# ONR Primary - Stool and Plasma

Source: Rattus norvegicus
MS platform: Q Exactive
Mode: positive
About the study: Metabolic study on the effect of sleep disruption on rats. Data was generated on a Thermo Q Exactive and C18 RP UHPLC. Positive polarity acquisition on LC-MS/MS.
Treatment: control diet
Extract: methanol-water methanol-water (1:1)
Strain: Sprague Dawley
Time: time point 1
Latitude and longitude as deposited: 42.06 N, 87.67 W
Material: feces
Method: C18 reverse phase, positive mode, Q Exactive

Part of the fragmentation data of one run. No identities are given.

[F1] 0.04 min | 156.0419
156.0419;1000, 113.9638;483, 72.9377;370, 131.9742;289, 90.9481;185, 74.0970;148, 130.0629;106, 108.9584;52,
114.9652;43, 115.9642;42

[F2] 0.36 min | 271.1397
271.1425;1000, 122.0714;776, 166.0974;771, 229.1294;375, 70.0658;326, 116.0708;210, 114.0664;174, 81.0453;165,
84.0813;157, 253.1300;140

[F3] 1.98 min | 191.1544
191.1542;1000, 146.0600;791

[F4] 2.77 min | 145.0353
122.0194;1000, 97.0079;87, 84.9601;81, 117.0698;61, 145.0355;49

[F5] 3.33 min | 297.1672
297.1675;1000, 84.0812;218, 122.0965;169, 279.1559;148, 70.0658;105, 107.0494;97, 86.0968;90, 85.0652;79,
149.8213;76, 120.9514;70

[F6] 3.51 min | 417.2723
417.2751;1000, 70.0658;156, 84.0811;129, 86.0968;110, 72.0815;91, 254.1510;50, 107.0490;47, 110.0711;45,
71.0775;42, 70.0250;41

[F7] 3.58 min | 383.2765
383.2769;1000, 84.0813;89, 70.0656;56, 337.0786;49, 120.0809;43, 118.9849;37, 72.0813;36

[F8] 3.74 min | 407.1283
149.0185;1000, 235.0551;501, 321.0920;349, 407.1282;105, 131.0080;101, 217.0447;100

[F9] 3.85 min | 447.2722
447.2736;1000, 84.0812;105, 338.2555;82, 159.1166;78, 91.8995;77, 95.0857;75, 85.0652;73, 124.8535;68,
109.1017;67, 133.0316;67

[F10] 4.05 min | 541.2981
541.3014;1000, 86.0969;146, 464.2832;112, 140.0683;91, 320.6921;85, 222.9545;79, 333.7818;78, 138.9504;73

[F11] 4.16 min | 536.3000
536.3010;1000, 86.0970;103, 70.0658;75, 140.0683;60, 251.7277;57, 187.1081;55

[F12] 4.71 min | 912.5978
504.3112;1000, 431.2765;792, 432.2799;139, 505.3140;137, 502.2968;68, 503.2984;64

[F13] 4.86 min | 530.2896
530.2887;1000, 91.8980;62, 108.0551;60, 62.0540;50

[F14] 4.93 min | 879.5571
429.2609;1000, 473.2868;610, 430.2628;109, 474.2916;85, 91.8993;46

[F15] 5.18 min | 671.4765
355.2152;1000, 373.2261;388, 337.2052;209, 396.2394;86, 565.3952;63, 356.2194;58, 475.6758;57, 558.8823;55,
153.9618;47, 70.9620;46

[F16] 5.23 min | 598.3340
162.0548;1000, 208.0602;713, 180.1019;396, 341.1848;375, 228.1007;347, 190.0497;339, 342.1867;122, 181.1049;111,
229.1049;96, 172.1066;57

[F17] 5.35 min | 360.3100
337.2063;1000, 204.1819;799, 249.1767;653, 109.1016;615, 265.8437;581, 81.0704;574, 265.0273;568, 140.8639;474,
69.8982;434, 55.0550;407

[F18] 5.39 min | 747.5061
373.2256;1000, 355.2149;486, 374.2295;153, 337.2056;123, 356.2163;72, 396.2401;53, 319.1943;43, 541.7302;43

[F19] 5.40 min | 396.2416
373.2257;1000, 355.2150;583, 337.2043;307, 374.2294;133, 319.1936;122, 396.2397;61, 356.2181;54, 255.1256;53,
199.1484;50, 391.2340;46

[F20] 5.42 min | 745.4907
373.2256;1000, 355.2154;453, 337.2049;102, 374.2295;82, 319.1961;55, 396.2444;48, 91.8974;41

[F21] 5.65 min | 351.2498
351.2506;1000, 310.9967;57, 252.0942;52, 254.1124;48, 299.9353;48

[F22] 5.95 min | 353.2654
353.2661;1000, 230.1399;135, 84.0814;107, 271.2328;64, 156.9527;63, 253.9769;62, 267.9091;55, 63.0386;44

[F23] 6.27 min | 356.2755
356.2719;1000, 109.1017;197, 135.1167;160, 257.0016;156, 228.9148;150

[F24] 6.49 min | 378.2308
337.2044;1000, 355.2150;849, 319.1940;359, 338.2067;91, 356.2180;69, 378.2309;58

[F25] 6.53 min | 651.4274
335.1664;1000, 353.1772;962, 354.1819;139, 168.1102;68, 82.9755;63

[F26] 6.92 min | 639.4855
339.2203;1000, 357.2309;703, 321.2095;324, 375.2417;99, 340.2241;79, 639.4869;76, 358.2340;58, 380.2470;46

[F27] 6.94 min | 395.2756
395.2760;1000, 337.1818;427, 355.1930;323, 335.2550;201, 335.1669;78, 215.0574;69, 336.1862;67, 316.3061;58,
189.9091;48, 213.8092;47

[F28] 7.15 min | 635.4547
355.2152;1000, 337.2033;254, 373.2260;205, 635.4536;102, 356.2185;102, 378.2299;64

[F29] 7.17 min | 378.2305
355.2148;1000, 337.2029;376, 373.2257;273, 356.2194;106, 332.0775;55

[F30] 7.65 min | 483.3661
483.3665;1000, 115.0369;442, 218.9116;77, 433.1544;65, 173.0503;65, 151.9623;62
